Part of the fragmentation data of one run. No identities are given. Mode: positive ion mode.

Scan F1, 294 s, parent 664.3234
107.9724 [46]
123.0071 [48]
140.1337 [48]
233.0464 [56]
318.1723 [47]
323.0009 [63]
343.6817 [51]
358.1920 [80]
439.2136 [82]
458.2095 [46]
498.1271 [51]
499.5317 [63]
511.2701 [136]
512.2717 [47]
513.2903 [48]
557.6689 [70]
564.6419 [59]
594.4218 [54]
601.2392 [80]
602.2505 [57]
631.7269 [77]
664.3286 [999]

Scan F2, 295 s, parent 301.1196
104.0605 [412]
129.9951 [402]
131.0479 [525]
135.0423 [546]
148.0093 [433]
157.0116 [433]
163.0500 [453]
175.0147 [433]
176.0721 [639]
183.0230 [443]
200.9970 [855]
204.0258 [536]
212.9948 [484]
219.0108 [999]
226.0419 [433]
236.0488 [618]
237.0155 [803]
246.1194 [412]
255.0323 [505]
260.0400 [546]
263.0721 [494]
277.0732 [577]

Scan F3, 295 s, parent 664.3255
151.0955 [77]
155.0996 [83]
197.0531 [84]
265.0968 [83]
293.0056 [88]
294.0695 [99]
327.1671 [86]
329.1300 [79]
335.1190 [86]
337.1455 [89]
392.4337 [77]
411.2598 [91]
422.4628 [81]
439.2100 [128]
511.2756 [182]
512.2869 [131]
575.2519 [77]
601.2355 [286]
602.2338 [108]
604.2428 [88]
648.4084 [79]
664.3300 [999]

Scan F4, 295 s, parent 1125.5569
123.8651 [31]
158.1189 [90]
193.8090 [36]
238.9350 [32]
246.0476 [31]
249.0601 [31]
254.1797 [31]
265.0997 [574]
266.0989 [157]
267.1042 [40]
270.7620 [33]
271.2045 [188]
277.0798 [33]
293.0944 [999]
294.0959 [229]
295.0943 [37]
406.1783 [375]
407.1832 [130]
537.7576 [37]
564.2885 [57]
585.2654 [43]
590.2175 [34]

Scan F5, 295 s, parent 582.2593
143.0466 [102]
146.0195 [127]
158.1133 [163]
163.0507 [105]
185.0339 [172]
219.0011 [144]
265.0990 [999]
266.1000 [319]
287.0738 [89]
293.0961 [328]
293.1837 [360]
309.1538 [135]
310.1219 [108]
311.1377 [100]
315.0733 [122]
327.1640 [137]
337.1382 [163]
400.1662 [329]
401.1664 [111]
411.1912 [127]
488.1465 [103]
565.1151 [105]

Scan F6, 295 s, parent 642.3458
109.0463 [202]
138.0938 [165]
166.0820 [522]
167.0967 [192]
208.0822 [192]
237.1662 [243]
250.1784 [257]
263.0753 [179]
265.1575 [999]
266.1480 [215]
293.0826 [211]
336.2087 [179]
337.2077 [165]
357.0704 [165]
406.2862 [170]
418.2161 [972]
419.2213 [632]
420.2451 [229]
601.2234 [422]
605.2577 [170]
606.2521 [179]
607.2620 [412]

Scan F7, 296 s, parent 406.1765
146.0212 [443]
147.0372 [474]
147.0807 [525]
156.0501 [484]
187.8223 [51]
194.1025 [330]
229.0076 [155]
256.8942 [453]
259.0039 [433]
265.1026 [999]
266.1012 [433]
283.1551 [350]
287.1275 [82]
293.0971 [309]
293.1994 [443]
310.1571 [371]
320.0989 [494]
321.1752 [258]
323.0505 [319]
338.1104 [618]
345.1143 [288]
353.2104 [113]

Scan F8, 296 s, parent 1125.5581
158.1196 [32]
189.2118 [38]
265.0983 [671]
266.1021 [98]
268.0990 [32]
271.1994 [121]
272.2105 [93]
293.0939 [999]
294.0998 [243]
295.1036 [54]
397.2420 [32]
406.1783 [372]
407.1807 [149]
408.1864 [42]
438.3208 [32]
563.3026 [52]
585.2754 [38]
585.2816 [47]
586.2702 [40]
629.2392 [44]
630.2411 [45]
697.1785 [39]

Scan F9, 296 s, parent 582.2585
103.0517 [119]
180.0499 [68]
216.7579 [74]
265.0984 [999]
266.1025 [269]
267.1060 [110]
271.2048 [68]
272.0843 [70]
293.0963 [264]
293.1819 [204]
294.0962 [147]
309.1540 [89]
315.0764 [128]
323.0720 [70]
323.3117 [72]
349.0707 [73]
355.1656 [107]
400.1598 [234]
416.1696 [72]
439.1912 [93]
513.1813 [69]
579.3156 [76]

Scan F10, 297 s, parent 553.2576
247.1409 [179]
256.9419 [118]
286.8676 [130]
298.0412 [114]
302.1855 [114]
327.8507 [99]
328.1535 [108]
334.1366 [105]
354.1908 [127]
384.0719 [139]
400.2168 [189]
428.2000 [145]
451.2707 [368]
452.2805 [108]
453.1358 [130]
453.2375 [108]
453.2693 [118]
455.2457 [291]
456.2451 [124]
546.4076 [105]
550.7942 [161]
553.2549 [999]

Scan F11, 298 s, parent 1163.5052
580.2352 [370]
582.2634 [212]
585.2645 [258]
586.2675 [238]
601.2398 [999]
603.2138 [192]
604.6395 [199]
607.2552 [661]
622.1972 [232]
629.9009 [232]
631.2603 [205]
686.2017 [199]
766.5283 [179]
784.9593 [212]
807.0659 [291]
893.1828 [179]
895.7602 [212]
936.0229 [232]
947.1990 [185]
949.5403 [225]
1115.0038 [258]
1150.4572 [232]

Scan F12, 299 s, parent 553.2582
158.8621 [134]
182.1015 [211]
211.0873 [216]
250.8783 [211]
277.0129 [180]
301.0208 [242]
314.8786 [144]
314.9422 [170]
367.1131 [278]
370.0323 [206]
400.1906 [268]
400.2542 [185]
442.1498 [180]
442.8448 [237]
451.2862 [155]
455.2444 [324]
463.0096 [160]
492.7878 [160]
504.1855 [149]
545.9518 [129]
551.3455 [221]
553.2598 [999]

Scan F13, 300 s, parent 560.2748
96.9835 [133]
103.0497 [101]
107.9764 [123]
124.9771 [138]
134.9958 [94]
163.0499 [111]
163.9521 [99]
164.1000 [104]
203.0711 [490]
204.0758 [285]
234.1312 [113]
245.1219 [159]
246.1378 [94]
262.1576 [113]
263.1589 [111]
265.0983 [999]
265.1269 [152]
266.1085 [113]
268.8165 [128]
271.1482 [111]
293.0921 [203]
342.9254 [111]

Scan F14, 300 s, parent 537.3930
201.0514 [233]
225.1448 [284]
235.9568 [353]
254.0250 [370]
285.1312 [431]
286.8208 [267]
287.2254 [534]
297.1385 [336]
312.2568 [362]
337.2036 [301]
365.8218 [336]
376.8208 [267]
388.8025 [379]
407.1045 [276]
419.0737 [241]
443.1552 [250]
444.3962 [310]
455.8518 [379]
477.3548 [276]
486.0956 [310]
533.3031 [181]
537.3904 [999]

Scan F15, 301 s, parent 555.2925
118.9724 [392]
119.9600 [480]
126.0988 [372]
255.1078 [656]
276.1956 [372]
287.1343 [411]
292.1678 [333]
295.8603 [392]
319.0210 [450]
355.9727 [362]
356.8331 [411]
438.7919 [362]
441.3889 [431]
453.2405 [323]
453.2676 [460]
455.2374 [999]
456.2417 [685]
457.2466 [284]
458.2772 [323]
494.3270 [431]
553.2603 [274]
553.3574 [421]

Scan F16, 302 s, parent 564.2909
109.9355 [235]
123.8318 [201]
144.9477 [181]
151.1126 [255]
158.1183 [269]
183.1266 [225]
203.0716 [235]
223.0832 [279]
226.9494 [215]
235.8011 [304]
250.1826 [201]
265.0981 [769]
266.0957 [274]
267.1031 [162]
271.1911 [171]
281.1362 [201]
282.7772 [171]
293.0929 [999]
316.1661 [274]
332.8906 [255]
451.0040 [201]
562.3741 [211]

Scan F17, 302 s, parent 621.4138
113.0584 [999]
173.0847 [710]
275.9048 [666]
295.2413 [932]
306.0701 [755]
408.1778 [622]
418.8501 [710]
437.9798 [799]
438.8674 [777]
451.1731 [600]
484.9208 [710]
499.0265 [289]
508.7641 [710]
520.1443 [666]
542.0212 [533]
563.3678 [888]
590.8558 [777]
614.3646 [466]
619.2433 [755]

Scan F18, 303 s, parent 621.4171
107.9682 [31]
156.9473 [48]
164.1740 [45]
253.7525 [42]
269.8391 [40]
295.1078 [38]
326.8718 [31]
339.8220 [53]
356.8935 [32]
356.9236 [33]
370.9255 [32]
377.8804 [37]
392.4728 [45]
409.1393 [36]
436.8516 [52]
473.3803 [42]
523.7407 [32]
537.3973 [36]
553.9854 [38]
556.6164 [38]
594.7758 [34]
621.4178 [999]

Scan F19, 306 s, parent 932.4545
212.0921 [47]
344.1761 [15]
442.1513 [283]
443.1562 [187]
444.1642 [48]
445.1617 [18]
511.2213 [999]
512.2241 [308]
513.2259 [83]
514.2269 [14]

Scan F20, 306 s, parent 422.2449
98.9632 [44]
100.0074 [33]
100.0801 [35]
109.0463 [157]
114.0535 [32]
159.8394 [33]
169.1338 [999]
169.1703 [50]
170.1371 [165]
171.1388 [32]
178.1042 [34]
180.1184 [47]
197.1289 [164]
198.1298 [31]
214.1373 [39]
225.1397 [268]
226.1464 [75]
236.1369 [40]
302.1820 [31]
314.1302 [39]
323.1978 [36]
376.3028 [30]

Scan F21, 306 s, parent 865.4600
120.9581 [12]
164.0921 [10]
229.9570 [10]
237.2238 [11]
302.8259 [10]
344.1764 [999]
345.1778 [182]
346.1805 [29]
370.9937 [11]
380.2938 [12]
388.1646 [64]
389.1666 [29]
390.6722 [12]
442.1441 [16]
444.2274 [386]
445.2275 [116]
511.2244 [29]
512.2133 [15]

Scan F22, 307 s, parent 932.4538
212.0926 [50]
344.1754 [16]
442.1519 [325]
443.1577 [194]
444.1634 [51]
474.1481 [19]
511.2220 [999]
512.2247 [273]
513.2287 [51]
514.2296 [14]

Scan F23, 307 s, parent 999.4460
212.0926 [21]
442.1519 [246]
443.1587 [138]
444.1620 [28]
511.2227 [999]
512.2252 [277]
513.2277 [41]

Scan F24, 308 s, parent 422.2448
96.0605 [27]
100.0812 [26]
107.0188 [31]
109.0435 [86]
112.0173 [27]
114.0556 [63]
126.0719 [28]
136.9685 [31]
165.9586 [27]
169.1336 [999]
170.1364 [87]
178.1018 [51]
180.1205 [43]
197.1292 [142]
198.1265 [27]
198.1478 [31]
199.8931 [29]
213.1271 [55]
225.1397 [254]
226.1466 [99]
232.0838 [27]
322.1947 [64]

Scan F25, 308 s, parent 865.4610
117.9801 [23]
170.0344 [19]
172.9902 [18]
202.1364 [23]
213.7706 [21]
235.0924 [20]
247.1234 [18]
263.7822 [20]
277.8849 [17]
285.1344 [17]
344.1745 [999]
344.7010 [18]
344.8628 [16]
345.1216 [16]
345.1807 [166]
388.1631 [104]
442.1482 [24]
443.1695 [17]
444.2273 [376]
445.2314 [114]
446.2411 [21]
511.2220 [52]

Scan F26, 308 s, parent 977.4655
101.0351 [37]
115.9589 [44]
137.0291 [34]
191.1173 [296]
192.1244 [59]
203.0700 [809]
204.0740 [61]
218.9287 [38]
225.0998 [32]
231.0653 [327]
232.0639 [55]
271.1336 [38]
299.1275 [364]
300.1283 [147]
309.0854 [36]
421.1876 [78]
445.2397 [36]
489.2395 [999]
490.2395 [294]
491.2402 [100]
511.2208 [83]
512.2277 [45]

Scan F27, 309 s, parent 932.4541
212.0920 [94]
213.0991 [25]
240.0870 [17]
344.1702 [26]
358.8662 [12]
385.1692 [12]
390.3975 [11]
441.1483 [13]
441.4809 [13]
442.1526 [390]
442.2848 [12]
443.1573 [166]
444.1602 [81]
444.2265 [20]
445.1579 [16]
474.1410 [22]
510.8667 [13]
511.2216 [999]
512.1586 [11]
512.2262 [449]
513.2279 [122]
514.2286 [14]

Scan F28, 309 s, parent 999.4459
198.0936 [13]
212.0920 [29]
213.0962 [17]
226.0146 [13]
286.2548 [13]
315.1544 [12]
320.7795 [12]
370.0594 [12]
399.4348 [12]
411.4288 [15]
414.2312 [15]
442.1501 [234]
443.1602 [137]
444.1572 [34]
458.6735 [14]
484.7319 [12]
511.0953 [22]
511.2227 [999]
512.2234 [415]
513.2307 [69]
514.2334 [20]
683.2443 [12]

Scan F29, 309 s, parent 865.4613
184.0703 [125]
212.0950 [104]
252.9097 [102]
308.7952 [97]
344.1736 [999]
345.1789 [295]
388.1656 [164]
442.1535 [125]
443.1490 [133]
444.2254 [381]
445.2459 [303]
446.2442 [123]
447.2412 [110]
451.2318 [128]
468.1548 [110]
470.4400 [125]
474.1337 [117]
511.2148 [209]
527.1986 [99]
547.2134 [117]
580.7778 [125]
782.2358 [123]

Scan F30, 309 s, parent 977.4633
191.1175 [289]
203.0719 [359]
204.0704 [302]
212.0953 [352]
231.0713 [366]
299.1372 [380]
300.1320 [436]
312.1337 [289]
338.9382 [324]
443.1751 [260]
453.1999 [253]
476.1815 [345]
489.2387 [823]
489.3482 [310]
491.2440 [267]
511.2330 [999]
511.8163 [267]
512.2266 [394]
741.7763 [274]
762.7153 [253]
800.0541 [281]
919.2152 [331]

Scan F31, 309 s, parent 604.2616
97.0541 [78]
109.0545 [71]
148.0866 [102]
151.1369 [60]
151.9748 [64]
174.0941 [59]
175.0712 [59]
191.1162 [82]
203.0726 [339]
228.1170 [63]
240.8771 [62]
244.8655 [60]
245.1298 [420]
246.1333 [127]
248.0557 [68]
273.1245 [999]
274.1256 [227]
275.1389 [66]
288.1345 [184]
383.0628 [72]
517.7725 [64]
602.3226 [60]

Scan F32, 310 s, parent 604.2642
104.9535 [95]
135.0652 [76]
167.8666 [75]
191.1162 [142]
203.0712 [430]
219.0643 [88]
228.1169 [76]
241.9095 [98]
243.0562 [83]
245.1311 [869]
246.1303 [156]
273.1240 [999]
274.1325 [146]
275.1415 [78]
283.9359 [88]
288.1320 [339]
300.1445 [90]
361.1301 [86]
406.4862 [83]
421.2889 [88]
431.9435 [83]
562.2176 [76]

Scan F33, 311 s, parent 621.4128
196.0178 [144]
230.8245 [113]
261.0453 [108]
263.0783 [127]
301.1041 [147]
341.1550 [125]
343.7996 [181]
344.8632 [113]
354.8547 [105]
356.2545 [119]
366.1418 [105]
415.1433 [130]
430.1137 [108]
437.2505 [374]
438.2609 [218]
442.1672 [108]
496.2451 [108]
568.2415 [105]
573.1292 [130]
585.3628 [150]
619.4049 [229]
621.4211 [999]

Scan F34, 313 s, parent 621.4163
190.8114 [300]
203.0687 [274]
217.0043 [183]
218.9555 [248]
238.0342 [307]
272.1061 [248]
292.8862 [209]
335.1602 [405]
346.0248 [255]
371.2398 [196]
381.0362 [274]
414.8838 [235]
437.2545 [229]
437.9795 [261]
439.2800 [196]
456.8767 [281]
507.0414 [248]
519.7900 [209]
534.8074 [268]
551.0941 [313]
619.4041 [849]
621.4232 [999]

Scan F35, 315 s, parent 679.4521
112.0763 [165]
158.1230 [165]
207.1015 [209]
265.1115 [237]
275.0885 [213]
293.0887 [285]
294.0963 [173]
294.1270 [136]
349.9711 [201]
356.8668 [144]
358.1990 [156]
367.1819 [148]
373.1670 [136]
398.2383 [144]
404.0181 [156]
408.1009 [160]
479.1391 [148]
494.7650 [148]
503.5782 [217]
522.8524 [160]
565.1472 [173]
679.4583 [999]

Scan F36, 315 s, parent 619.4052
99.8782 [874]
199.9551 [671]
203.0685 [609]
209.9324 [578]
227.1200 [562]
243.9569 [827]
252.1600 [765]
263.0942 [640]
323.1113 [453]
353.9552 [952]
386.9522 [702]
387.1637 [531]
429.2759 [546]
451.2316 [531]
491.8961 [453]
493.1505 [531]
494.2295 [609]
535.2673 [702]
537.3927 [624]
539.3988 [624]
617.2877 [687]
619.4071 [999]

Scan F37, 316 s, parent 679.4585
217.0802 [103]
261.1028 [138]
266.1049 [111]
293.0938 [127]
329.7635 [138]
342.9324 [157]
348.9887 [108]
350.9024 [105]
358.2252 [89]
377.0446 [95]
419.8682 [116]
432.8790 [89]
440.8283 [122]
461.8028 [124]
477.0283 [97]
489.1093 [89]
512.2707 [119]
512.7708 [103]
580.3456 [113]
653.1186 [132]
656.8929 [89]
679.4645 [999]

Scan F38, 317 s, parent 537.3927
122.0902 [267]
162.1728 [422]
260.8422 [224]
294.0413 [362]
309.0396 [224]
322.0528 [344]
325.9936 [327]
326.8710 [482]
334.1509 [233]
345.7945 [241]
380.8994 [215]
409.1722 [327]
414.8586 [353]
440.3893 [95]
455.1884 [370]
482.3721 [319]
517.1694 [319]
534.2540 [198]
534.3046 [207]
537.3990 [999]

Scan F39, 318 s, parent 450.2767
109.0474 [140]
112.0807 [332]
113.0791 [336]
135.8920 [187]
176.0927 [234]
206.0686 [179]
209.1197 [191]
213.2469 [276]
237.0766 [208]
237.1386 [999]
238.1406 [446]
275.8611 [191]
279.8721 [157]
332.2037 [174]
332.8679 [221]
333.2020 [157]
337.1920 [170]
350.2174 [221]
350.8574 [140]
357.1634 [157]
372.8705 [132]
447.3036 [225]

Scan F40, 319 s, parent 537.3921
193.0996 [423]
197.0245 [361]
219.1051 [277]
239.1064 [277]
245.1204 [369]
263.0518 [353]
270.0770 [323]
277.0523 [284]
285.7997 [292]
291.0752 [300]
316.6784 [384]
322.0455 [307]
373.2065 [300]
378.8549 [307]
384.9574 [284]
394.8291 [315]
401.2299 [645]
421.9133 [438]
438.1783 [307]
481.1574 [346]
512.5358 [300]
537.3908 [999]

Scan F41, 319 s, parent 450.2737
98.0485 [66]
112.0753 [673]
159.0501 [273]
237.1358 [999]
237.2482 [70]
238.1457 [339]
249.8797 [101]
307.1634 [158]
333.2019 [154]
350.2274 [35]
409.1703 [198]

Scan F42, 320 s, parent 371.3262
137.1362 [364]
142.1574 [437]
144.9905 [395]
147.9533 [52]
153.0833 [448]
163.0307 [395]
171.0064 [448]
180.8173 [416]
223.2284 [52]
236.0880 [687]
244.0593 [468]
250.8752 [343]
258.8949 [489]
268.2655 [999]
268.3042 [73]
269.2668 [354]
270.2671 [291]
277.0228 [187]
281.1590 [448]
301.0173 [343]
309.2043 [562]

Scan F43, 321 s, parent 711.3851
156.9863 [301]
213.0669 [357]
216.9249 [293]
274.3198 [325]
282.9540 [380]
288.9234 [349]
293.1822 [285]
296.0414 [293]
316.9126 [341]
400.1587 [293]
437.1949 [452]
445.4537 [341]
456.0341 [317]
460.1832 [349]
498.2593 [389]
565.1232 [436]
585.2679 [999]
586.2772 [380]
611.2447 [333]
626.3205 [809]
626.4050 [309]
668.2043 [325]

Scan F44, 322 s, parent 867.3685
146.0999 [34]
292.0314 [67]
309.9852 [46]
329.9768 [38]
336.8233 [44]
343.9061 [46]
349.2899 [36]
361.1183 [35]
363.7840 [56]
411.6585 [34]
437.1876 [58]
440.3145 [36]
446.1135 [37]
453.1689 [999]
453.3520 [35]
453.8082 [42]
454.1757 [239]
455.1750 [157]
456.1709 [50]
553.4084 [35]
565.3078 [45]
702.4167 [37]

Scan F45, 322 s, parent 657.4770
248.0492 [206]
253.8091 [171]
270.0569 [321]
271.1053 [154]
272.0605 [176]
273.7563 [159]
292.0314 [163]
318.8217 [167]
327.0008 [154]
339.1201 [999]
340.1209 [253]
340.2545 [176]
342.1442 [154]
361.1013 [167]
378.0036 [184]
378.0346 [223]
437.1910 [566]
438.1841 [167]
489.0396 [176]
507.3141 [159]
557.1744 [210]
595.1001 [180]

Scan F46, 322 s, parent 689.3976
137.0733 [433]
163.0460 [366]
265.0974 [877]
266.1049 [488]
280.0222 [444]
293.0981 [999]
294.1024 [588]
304.1296 [433]
330.8771 [433]
371.1613 [455]
394.8178 [444]
406.1693 [433]
425.8927 [377]
437.1917 [866]
438.2083 [988]
440.0807 [400]
461.0717 [433]
477.9850 [522]
484.7533 [377]
512.0455 [366]
598.1579 [366]
687.3284 [466]

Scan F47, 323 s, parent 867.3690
186.1578 [36]
208.0361 [27]
208.9672 [28]
218.7931 [24]
224.7713 [36]
268.9859 [36]
282.2613 [26]
287.3600 [25]
347.8257 [25]
361.4227 [25]
368.8348 [33]
421.4069 [25]
453.0171 [24]
453.0570 [33]
453.1712 [999]
454.1747 [258]
455.1647 [159]
539.8766 [41]
599.1900 [26]
648.2446 [34]
699.2130 [25]
734.7615 [25]

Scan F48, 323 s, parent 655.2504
120.9997 [196]
221.7796 [149]
226.0502 [157]
235.1256 [133]
248.0364 [149]
270.0478 [165]
272.0554 [172]
279.0471 [180]
283.3423 [219]
337.2214 [204]
339.1190 [415]
340.1321 [325]
361.1012 [172]
403.1661 [208]
429.0652 [137]
436.8340 [172]
437.1942 [999]
437.4166 [161]
438.1924 [513]
439.2097 [157]
441.2211 [137]
485.2177 [192]

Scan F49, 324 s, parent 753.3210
103.8491 [206]
163.0307 [211]
179.8791 [166]
240.1669 [225]
243.0777 [162]
328.1642 [162]
380.1236 [176]
382.7974 [186]
414.3400 [166]
430.8728 [166]
432.2330 [181]
435.6618 [211]
437.1971 [999]
437.9125 [196]
438.1495 [166]
438.1956 [524]
439.1943 [318]
447.1354 [279]
453.1696 [206]
635.2167 [186]
665.0540 [215]
681.4498 [171]

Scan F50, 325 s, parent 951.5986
260.1035 [116]
331.2830 [129]
351.2117 [126]
368.1585 [110]
369.9670 [141]
383.9899 [129]
388.8725 [157]
395.6722 [151]
399.1518 [119]
436.1853 [113]
437.1934 [999]
438.1963 [502]
440.2182 [145]
442.1035 [110]
470.7976 [138]
537.4005 [113]
630.8451 [132]
638.8275 [119]
654.3904 [116]
763.3023 [113]
809.8781 [160]
823.5685 [119]

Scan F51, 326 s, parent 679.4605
135.0025 [145]
158.9623 [188]
242.9845 [197]
301.1310 [164]
344.8846 [131]
348.2229 [202]
420.2267 [155]
438.1907 [197]
450.8421 [202]
451.1633 [174]
453.1826 [136]
487.7636 [183]
488.3220 [141]
502.0913 [141]
509.9709 [174]
510.9962 [160]
530.7497 [131]
530.8139 [131]
669.8304 [136]
674.3967 [202]
677.4315 [478]
679.4565 [999]

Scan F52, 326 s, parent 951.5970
156.9487 [206]
204.0024 [179]
228.9952 [202]
326.9070 [143]
390.8687 [148]
418.0305 [157]
420.2594 [170]
433.8398 [166]
434.3000 [161]
437.1936 [999]
438.2035 [484]
440.1387 [170]
455.7617 [179]
506.8386 [211]
537.3931 [354]
580.7719 [184]
629.1015 [188]
641.2853 [184]
695.6386 [170]
714.9996 [170]
730.0804 [152]
743.2446 [251]

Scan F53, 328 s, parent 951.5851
135.0027 [127]
214.0938 [169]
226.9550 [114]
259.0807 [179]
343.1795 [124]
346.1281 [141]
437.1971 [999]
437.2671 [127]
438.1981 [190]
439.2045 [114]
520.6474 [117]
537.4001 [114]
547.1478 [114]
565.1519 [117]
592.2585 [131]
626.2800 [158]
629.1173 [127]
744.6786 [141]
816.5248 [121]
816.6556 [138]
862.3047 [155]
864.8489 [172]

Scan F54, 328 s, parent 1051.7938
128.0664 [336]
163.0206 [327]
217.0921 [451]
250.1696 [307]
329.2145 [298]
346.9839 [384]
405.2030 [384]
421.2928 [307]
471.3985 [384]
492.7836 [336]
511.1408 [307]
533.7671 [394]
537.3998 [999]
537.8765 [307]
538.3977 [855]
565.1944 [384]
613.3873 [307]
661.1287 [317]
703.0607 [327]
710.0703 [432]
752.7057 [327]
907.8514 [327]

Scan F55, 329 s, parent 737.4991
151.9749 [124]
158.9652 [134]
294.1171 [130]
296.1070 [164]
304.9985 [117]
363.8149 [107]
384.7243 [107]
437.1893 [124]
465.0683 [100]
472.7656 [144]
473.1508 [130]
512.3166 [114]
515.1133 [124]
520.5391 [100]
537.4268 [177]
567.1273 [127]
627.5765 [117]
660.4031 [117]
661.4572 [157]
672.1159 [154]
682.2047 [144]
737.5021 [999]

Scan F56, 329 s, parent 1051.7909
129.0533 [320]
249.1573 [191]
318.3746 [195]
323.1904 [155]
352.9939 [186]
394.3796 [169]
415.1231 [169]
415.1920 [218]
437.1761 [155]
457.8600 [160]
462.6978 [142]
537.0883 [160]
537.3965 [999]
538.4055 [515]
539.4011 [169]
615.8798 [151]
632.7425 [186]
746.2446 [266]
803.7969 [164]
857.9807 [160]
866.0328 [178]
866.9995 [173]

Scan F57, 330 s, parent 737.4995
125.0928 [30]
265.9655 [34]
283.0814 [52]
295.0904 [40]
304.9495 [39]
317.1644 [32]
331.2074 [35]
361.9417 [37]
374.7874 [32]
376.8014 [30]
400.8680 [33]
438.8001 [37]
439.8639 [43]
497.7977 [35]
516.7991 [39]
554.2940 [30]
582.5152 [41]
667.5258 [34]
674.2737 [31]
716.2838 [31]
735.4422 [34]
737.5034 [999]

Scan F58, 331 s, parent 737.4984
133.9800 [27]
144.9353 [39]
221.9366 [32]
259.0164 [36]
279.8554 [28]
291.1204 [25]
328.1569 [37]
345.0839 [29]
355.8031 [31]
373.7588 [25]
405.1184 [26]
437.2101 [30]
480.7910 [25]
512.8740 [27]
517.2011 [29]
563.3641 [26]
566.1831 [32]
567.1448 [26]
593.9786 [32]
603.4006 [37]
735.8568 [28]
737.5024 [999]

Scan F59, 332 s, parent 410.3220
130.0356 [288]
159.9551 [577]
223.0379 [422]
228.1557 [330]
231.9926 [319]
289.0729 [278]
349.2412 [309]
371.1503 [443]
379.9638 [299]
408.3134 [216]
410.3216 [999]

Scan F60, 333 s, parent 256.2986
108.9940 [172]
113.9593 [167]
136.9847 [207]
144.9593 [64]
154.1019 [162]
202.8301 [310]
207.9471 [64]
212.0657 [217]
240.2775 [280]
256.3006 [999]

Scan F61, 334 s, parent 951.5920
154.0969 [114]
156.9812 [73]
225.8707 [82]
303.1280 [68]
372.1599 [64]
379.6924 [62]
403.9816 [102]
405.7677 [78]
436.7050 [78]
437.1936 [999]
437.8661 [71]
438.1990 [276]
491.4144 [75]
502.7829 [73]
521.4418 [75]
536.5013 [62]
537.3951 [219]
538.4057 [61]
539.3847 [59]
615.7993 [62]
665.9061 [62]
927.7414 [66]

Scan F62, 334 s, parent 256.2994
97.9934 [378]
119.0807 [281]
140.9237 [301]
153.0117 [417]
219.0168 [446]
223.1182 [349]
230.9389 [320]
231.9563 [330]
256.3006 [999]

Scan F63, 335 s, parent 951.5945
136.0034 [225]
148.0306 [250]
274.1547 [238]
303.1202 [451]
365.1819 [347]
369.9593 [244]
379.1534 [189]
397.4081 [360]
425.9293 [274]
436.1228 [250]
437.1926 [962]
437.2791 [231]
438.1986 [828]
439.2082 [256]
498.8011 [201]
537.3919 [999]
538.3942 [384]
654.8434 [286]
696.9411 [268]
823.0201 [195]
907.0170 [213]
907.4307 [195]

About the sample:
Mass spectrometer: maXis
Run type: standard
Material: natural product library compound MLS002695239
Method: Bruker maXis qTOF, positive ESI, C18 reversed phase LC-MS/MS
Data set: NIH Natural Products Library
MassIVE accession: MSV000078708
